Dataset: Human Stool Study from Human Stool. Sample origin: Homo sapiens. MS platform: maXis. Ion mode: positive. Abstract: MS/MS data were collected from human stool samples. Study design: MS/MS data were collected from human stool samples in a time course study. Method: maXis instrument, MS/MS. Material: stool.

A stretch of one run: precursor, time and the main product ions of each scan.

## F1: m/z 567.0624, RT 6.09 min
#1 102.0621 483
#2 113.0525 61
#3 115.0702 70
#4 117.0842 58
#5 124.0738 378
#6 131.0603 74
#7 133.0780 1000
#8 134.0815 58
#9 137.0565 42
#10 142.0826 34
#11 144.0670 39
#12 146.0853 346
#13 155.0889 150
#14 159.0936 41
#15 164.0587 38
#16 166.0797 83
#17 168.0947 135
#18 175.0838 56
#19 177.1015 595
#20 178.1075 53
#21 180.0927 179
#22 221.1246 141
#23 260.1084 34
#24 265.1485 46
#25 300.1717 46
#26 305.1711 50
#27 564.3202 36
#28 565.3439 46

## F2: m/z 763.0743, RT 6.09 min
#1 102.0622 385
#2 113.0520 101
#3 117.0861 83
#4 124.0733 371
#5 133.0778 1000
#6 134.0824 106
#7 144.0689 317
#8 146.0854 204
#9 155.0606 105
#10 155.0909 174
#11 166.0792 285
#12 168.0929 146
#13 175.0897 93
#14 177.1020 623
#15 180.0914 299
#16 188.0951 183
#17 199.1144 153
#18 210.1027 126
#19 219.1050 91
#20 221.1239 173
#21 232.1160 108
#22 254.1261 89
#23 275.1630 98
#24 293.1703 83
#25 303.1495 162
#26 481.2321 78
#27 525.2537 100
#28 585.3018 81

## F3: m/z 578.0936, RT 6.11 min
#1 102.0666 662
#2 111.0723 107
#3 113.0582 74
#4 117.0914 79
#5 124.0788 381
#6 131.0697 84
#7 133.0836 1000
#8 134.0864 73
#9 144.0741 77
#10 146.0926 230
#11 155.0961 214
#12 166.0884 73
#13 168.1002 103
#14 175.0947 74
#15 177.1095 584
#16 180.0990 102
#17 221.1363 65
#18 240.1339 71
#19 285.1538 123
#20 304.1103 56
#21 422.2381 152
#22 423.2444 62
#23 424.2473 138
#24 436.1702 244
#25 452.1646 76
#26 454.1822 113
#27 547.3165 75
#28 561.2529 111

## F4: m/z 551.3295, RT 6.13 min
#1 299.1595 140
#2 300.1669 305
#3 301.1748 671
#4 302.1778 108
#5 424.2364 32
#6 425.2437 52
#7 426.2531 1000
#8 427.2561 289
#9 428.2576 48
#10 549.3133 58
#11 551.3309 537

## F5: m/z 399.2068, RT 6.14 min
#1 107.0436 269
#2 108.0456 41
#3 108.0754 198
#4 126.0849 54
#5 150.0836 204
#6 166.0766 41
#7 168.0924 1000
#8 169.0953 89
#9 180.0909 42
#10 233.1512 55
#11 272.1126 39
#12 274.1272 115
#13 275.1615 101
#14 293.1700 124

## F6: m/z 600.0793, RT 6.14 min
#1 102.0627 610
#2 111.0669 65
#3 113.0542 42
#4 115.0693 51
#5 117.0842 52
#6 124.0737 435
#7 131.0623 63
#8 133.0788 1000
#9 134.0815 78
#10 144.0700 63
#11 146.0853 239
#12 155.0901 172
#13 159.0939 43
#14 166.0796 35
#15 168.0962 112
#16 175.0863 64
#17 177.1022 529
#18 180.0916 77
#19 188.0934 48
#20 199.1147 39
#21 221.1272 98

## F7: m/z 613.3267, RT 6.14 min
#1 102.0625 151
#2 124.0747 166
#3 133.0789 384
#4 144.0688 81
#5 146.0853 117
#6 155.0906 61
#7 166.0806 48
#8 168.0975 40
#9 177.1025 250
#10 180.0923 1000
#11 181.0954 114
#12 210.1051 31
#13 221.1263 43
#14 305.1685 65

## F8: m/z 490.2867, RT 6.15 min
#1 102.0541 35
#2 121.0483 72
#3 133.0679 72
#4 147.0969 40
#5 159.0948 32
#6 161.0747 53
#7 161.1104 201
#8 165.0683 66
#9 178.0983 43
#10 179.0821 31
#11 255.1761 197
#12 256.1790 40
#13 273.1845 536
#14 274.1877 111
#15 383.2428 279
#16 384.2463 83
#17 401.2518 33
#18 412.2657 316
#19 413.2674 105
#20 430.2744 1000
#21 431.2769 297
#22 432.2792 48
#23 472.2784 144
#24 473.2817 49
#25 490.2873 422

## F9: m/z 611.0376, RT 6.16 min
#1 102.0540 516
#2 115.0598 31
#3 117.0740 36
#4 124.0641 294
#5 126.0751 39
#6 131.0511 85
#7 133.0678 951
#8 134.0723 56
#9 144.0563 64
#10 146.0734 223
#11 155.0770 145
#12 159.0793 31
#13 166.0659 30
#14 168.0824 67
#15 175.0707 39
#16 177.0878 433
#17 178.0911 59
#18 180.0773 1000
#19 181.0801 131
#20 199.0966 36
#21 221.1076 72
#22 303.1271 87
#23 305.1430 51
#24 465.1599 34

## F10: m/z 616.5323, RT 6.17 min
#1 102.0535 711
#2 117.0753 96
#3 124.0634 424
#4 131.0533 69
#5 133.0677 1000
#6 134.0702 53
#7 144.0576 311
#8 146.0732 389
#9 155.0776 177
#10 157.0619 51
#11 166.0667 217
#12 168.0828 132
#13 174.0484 55
#14 175.0721 59
#15 177.0874 795
#16 178.0939 77
#17 180.0769 720
#18 181.0796 195
#19 188.0773 64
#20 190.0950 54
#21 210.0883 71
#22 221.1079 216
#23 349.1339 62
#24 375.1490 51
#25 393.1555 70
#26 437.1764 122
#27 481.1937 96
#28 525.2162 53

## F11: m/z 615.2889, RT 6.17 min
#1 102.0538 348
#2 111.0582 38
#3 117.0752 42
#4 124.0638 341
#5 131.0493 52
#6 133.0679 694
#7 134.0710 85
#8 144.0565 173
#9 146.0736 203
#10 155.0777 135
#11 166.0676 86
#12 168.0827 83
#13 175.0716 58
#14 177.0873 458
#15 180.0774 1000
#16 181.0797 119
#17 188.0738 47
#18 190.0941 35
#19 221.1086 118
#20 305.1167 42
#21 305.1472 53
#22 349.1352 51
#23 393.1591 39
#24 437.1748 68
#25 481.1962 50
#26 525.2151 40
#27 569.2369 46
#28 613.2558 40

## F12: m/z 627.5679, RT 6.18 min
#1 102.0591 408
#2 117.0798 58
#3 122.0507 38
#4 124.0696 368
#5 131.0574 76
#6 133.0741 1000
#7 134.0774 54
#8 144.0642 239
#9 146.0800 234
#10 155.0846 142
#11 166.0744 119
#12 168.0915 97
#13 175.0809 56
#14 177.0964 564
#15 178.0995 52
#16 180.0855 45
#17 188.0856 97
#18 190.1030 72
#19 199.1079 40
#20 221.1189 132
#21 349.1519 41
#22 377.1376 42
#23 393.1756 56
#24 437.1978 68
#25 481.2177 64
#26 525.2444 51
#27 569.2653 47
#28 613.2864 41

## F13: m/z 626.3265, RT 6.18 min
#1 102.0590 418
#2 113.0489 50
#3 117.0811 59
#4 124.0694 416
#5 131.0579 61
#6 133.0739 1000
#7 134.0776 64
#8 144.0643 237
#9 146.0807 304
#10 155.0853 205
#11 166.0751 137
#12 168.0907 91
#13 175.0799 64
#14 177.0961 571
#15 178.0986 50
#16 180.0861 49
#17 188.0858 81
#18 190.1011 50
#19 221.1186 123
#20 349.1516 38
#21 377.1363 49
#22 393.1729 51
#23 437.1956 48
#24 481.2182 55
#25 498.2565 47
#26 525.2372 43
#27 569.2638 62
#28 613.2874 64

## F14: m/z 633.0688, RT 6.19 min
#1 102.0587 481
#2 111.0626 40
#3 115.0646 43
#4 117.0812 40
#5 124.0699 448
#6 131.0574 58
#7 133.0746 1000
#8 134.0772 69
#9 144.0637 127
#10 146.0806 314
#11 155.0856 215
#12 166.0751 90
#13 168.0910 111
#14 175.0793 58
#15 177.0963 521
#16 178.0995 44
#17 180.0851 32
#18 188.0858 54
#19 190.1033 31
#20 199.1066 36
#21 221.1185 104
#22 265.1422 33
#23 437.1959 31

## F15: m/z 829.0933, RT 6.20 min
#1 102.0588 386
#2 113.0489 80
#3 117.0820 82
#4 124.0698 241
#5 133.0737 1000
#6 134.0771 123
#7 137.0505 59
#8 144.0633 212
#9 146.0811 348
#10 155.0540 56
#11 155.0848 370
#12 164.0998 59
#13 166.0744 145
#14 168.0884 121
#15 175.0782 159
#16 177.0961 660
#17 178.0986 123
#18 180.0850 146
#19 181.0342 68
#20 188.0831 204
#21 210.0989 107
#22 221.1178 189
#23 222.1208 66
#24 235.7787 59
#25 243.1275 85
#26 303.1395 105
#27 309.1583 94
#28 414.1397 104

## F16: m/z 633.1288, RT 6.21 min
#1 102.0671 469
#2 111.0723 39
#3 113.0594 37
#4 115.0738 34
#5 117.0909 54
#6 124.0797 350
#7 131.0676 85
#8 133.0848 1000
#9 134.0872 66
#10 144.0746 61
#11 146.0919 223
#12 155.0977 141
#13 166.0894 39
#14 168.1046 70
#15 175.0947 44
#16 177.1104 407
#17 178.1129 43
#18 180.1001 44
#19 190.1175 32
#20 199.1206 36
#21 221.1351 72

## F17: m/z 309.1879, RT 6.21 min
#1 108.0825 165
#2 113.0609 175
#3 122.0964 1000
#4 123.0990 148
#5 124.0814 188
#6 126.0895 332
#7 126.1031 167
#8 127.0930 181
#9 138.0650 146
#10 145.0961 206
#11 147.0540 159
#12 159.1208 140
#13 164.1037 188
#14 165.0208 175
#15 165.0952 144
#16 166.0847 227
#17 180.1030 229
#18 182.1137 701
#19 182.1550 161
#20 183.1190 148
#21 184.1226 225
#22 185.0895 140
#23 192.0544 151
#24 211.0184 146
#25 216.1181 157
#26 241.0847 155
#27 247.1770 262
#28 307.2444 225

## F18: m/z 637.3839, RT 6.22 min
#1 102.0668 379
#2 111.0735 78
#3 113.0591 59
#4 124.0792 486
#5 133.0847 1000
#6 134.0880 113
#7 144.0752 246
#8 146.0923 291
#9 155.0981 120
#10 166.0885 89
#11 168.1033 148
#12 175.0939 70
#13 177.1098 620
#14 178.1126 70
#15 180.0999 195
#16 188.1020 107
#17 199.1227 62
#18 210.1116 52
#19 221.1366 116
#20 303.1682 67
#21 331.1668 60
#22 343.1624 70
#23 347.1586 61
#24 349.1805 53
#25 393.2070 58
#26 437.2352 59
#27 525.2832 52
#28 569.3123 56

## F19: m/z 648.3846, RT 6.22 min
#1 102.0669 438
#2 111.0727 40
#3 117.0912 60
#4 124.0799 392
#5 131.0684 64
#6 133.0848 1000
#7 134.0874 72
#8 144.0755 267
#9 146.0917 232
#10 155.0979 177
#11 166.0882 201
#12 168.1043 100
#13 175.0927 62
#14 177.1101 727
#15 178.1139 69
#16 180.1002 41
#17 188.1014 85
#18 199.1228 55
#19 210.1142 39
#20 221.1360 137
#21 265.1614 51
#22 287.1469 45
#23 349.1790 50
#24 393.2040 46
#25 437.2332 43
#26 525.2834 45
#27 569.3056 40
#28 613.3365 45

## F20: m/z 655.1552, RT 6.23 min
#1 102.0694 448
#2 113.0606 39
#3 115.0767 37
#4 117.0926 40
#5 124.0824 378
#6 131.0710 46
#7 133.0880 1000
#8 134.0901 48
#9 144.0784 79
#10 146.0959 230
#11 155.1004 169
#12 159.1028 47
#13 166.0914 49
#14 168.1083 64
#15 175.0978 73
#16 177.1146 497
#17 178.1175 42
#18 188.1054 31
#19 199.1274 38
#20 221.1402 105

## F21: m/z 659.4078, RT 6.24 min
#1 102.0696 399
#2 113.0607 39
#3 117.0925 81
#4 124.0825 443
#5 131.0722 100
#6 133.0876 1000
#7 134.0905 81
#8 144.0787 250
#9 146.0952 280
#10 155.1011 202
#11 166.0919 167
#12 168.1086 139
#13 175.0968 64
#14 177.1144 698
#15 178.1179 68
#16 188.1044 109
#17 190.1219 63
#18 199.1266 69
#19 210.1189 64
#20 221.1413 184
#21 265.1680 56
#22 349.1862 54
#23 393.2132 66
#24 437.2418 62
#25 481.2698 46
#26 525.2949 43
#27 613.3486 44
#28 657.3789 58

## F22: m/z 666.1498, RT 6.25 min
#1 102.0693 440
#2 113.0616 44
#3 115.0763 31
#4 117.0922 48
#5 124.0822 365
#6 131.0715 59
#7 133.0880 1000
#8 134.0906 82
#9 144.0786 117
#10 146.0955 281
#11 155.1011 171
#12 159.1042 32
#13 166.0914 124
#14 168.1079 96
#15 175.0975 63
#16 177.1141 640
#17 178.1161 40
#18 188.1049 70
#19 199.1264 49
#20 210.1180 42
#21 221.1411 131
#22 265.1678 53

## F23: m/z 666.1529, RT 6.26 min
#1 102.0678 482
#2 111.0726 60
#3 113.0592 38
#4 117.0912 72
#5 124.0804 493
#6 131.0701 47
#7 133.0858 1000
#8 134.0888 60
#9 144.0758 54
#10 146.0929 289
#11 155.0978 207
#12 159.1011 41
#13 166.0891 49
#14 168.1055 73
#15 175.0951 57
#16 177.1115 491
#17 178.1143 34
#18 190.1190 31
#19 199.1236 55
#20 221.1365 96

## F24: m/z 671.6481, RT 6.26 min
#1 102.0676 387
#2 113.0592 38
#3 117.0902 63
#4 124.0808 392
#5 131.0698 60
#6 133.0856 1000
#7 134.0882 60
#8 144.0765 232
#9 146.0933 307
#10 155.0980 141
#11 166.0881 180
#12 168.1057 124
#13 175.0943 73
#14 177.1115 567
#15 178.1144 67
#16 180.0998 38
#17 188.1015 91
#18 190.1185 58
#19 199.1238 65
#20 210.1138 45
#21 221.1368 160
#22 265.1651 39
#23 349.1820 47
#24 393.2070 83
#25 437.2365 61
#26 481.2603 51
#27 569.3129 51
#28 613.3341 39

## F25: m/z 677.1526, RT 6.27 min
#1 102.0678 447
#2 117.0908 43
#3 124.0804 394
#4 131.0694 48
#5 133.0857 1000
#6 134.0891 48
#7 144.0766 98
#8 146.0932 264
#9 155.0984 184
#10 159.1010 32
#11 166.0883 70
#12 168.1057 72
#13 175.0959 46
#14 177.1119 490
#15 178.1143 40
#16 188.1026 51
#17 190.1193 30
#18 199.1243 44
#19 221.1372 103
#20 265.1630 31

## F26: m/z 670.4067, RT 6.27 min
#1 102.0680 507
#2 113.0585 43
#3 117.0904 76
#4 124.0805 526
#5 131.0694 72
#6 133.0860 1000
#7 134.0887 73
#8 144.0759 238
#9 146.0927 319
#10 155.0976 150
#11 159.1020 58
#12 166.0896 204
#13 168.1055 126
#14 175.0957 73
#15 177.1115 562
#16 178.1142 60
#17 180.1013 71
#18 188.1024 64
#19 190.1196 42
#20 199.1245 62
#21 221.1376 171
#22 265.1620 73
#23 349.1814 62
#24 393.2102 65
#25 437.2382 51
#26 525.2870 43
#27 569.3123 38
#28 657.3656 39

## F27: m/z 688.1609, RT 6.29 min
#1 102.0675 418
#2 113.0595 40
#3 117.0899 50
#4 124.0801 358
#5 131.0686 50
#6 133.0852 1000
#7 134.0885 53
#8 144.0753 92
#9 146.0927 254
#10 155.0975 172
#11 166.0882 69
#12 168.1047 78
#13 175.0943 62
#14 177.1110 525
#15 178.1143 56
#16 188.1025 32
#17 199.1230 45
#18 221.1360 117

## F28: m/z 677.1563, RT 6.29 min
#1 102.0675 476
#2 111.0729 51
#3 113.0598 40
#4 117.0908 63
#5 124.0801 360
#6 131.0689 54
#7 133.0853 1000
#8 134.0886 50
#9 144.0757 37
#10 146.0924 208
#11 155.0977 236
#12 159.1007 39
#13 168.1037 76
#14 175.0939 49
#15 177.1109 490
#16 178.1136 46
#17 199.1231 41
#18 206.0806 65
#19 221.1359 96
#20 265.1618 36
#21 519.2267 31

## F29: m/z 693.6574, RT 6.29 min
#1 102.0672 373
#2 113.0584 39
#3 117.0905 58
#4 124.0798 339
#5 131.0680 51
#6 133.0852 1000
#7 134.0882 59
#8 144.0755 224
#9 146.0924 264
#10 155.0972 141
#11 166.0883 144
#12 168.1056 103
#13 175.0938 73
#14 177.1106 496
#15 178.1132 51
#16 188.1012 84
#17 190.1177 46
#18 199.1230 52
#19 210.1145 51
#20 221.1362 139
#21 232.1268 34
#22 265.1615 36
#23 349.1800 31
#24 393.2063 51
#25 481.2601 41
#26 569.3111 33
#27 613.3366 38
#28 657.3596 32

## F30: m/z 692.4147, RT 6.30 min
#1 102.0670 379
#2 113.0585 45
#3 117.0895 57
#4 124.0798 360
#5 131.0684 59
#6 133.0851 1000
#7 134.0880 94
#8 144.0754 249
#9 146.0929 284
#10 155.0977 174
#11 159.1001 33
#12 166.0882 160
#13 168.1051 118
#14 175.0945 63
#15 177.1106 557
#16 178.1137 48
#17 188.1019 76
#18 190.1181 49
#19 199.1245 41
#20 210.1132 37
#21 221.1358 122
#22 232.1264 40
#23 265.1625 37
#24 393.2082 34
#25 437.2311 37
#26 481.2612 33
#27 613.3375 32
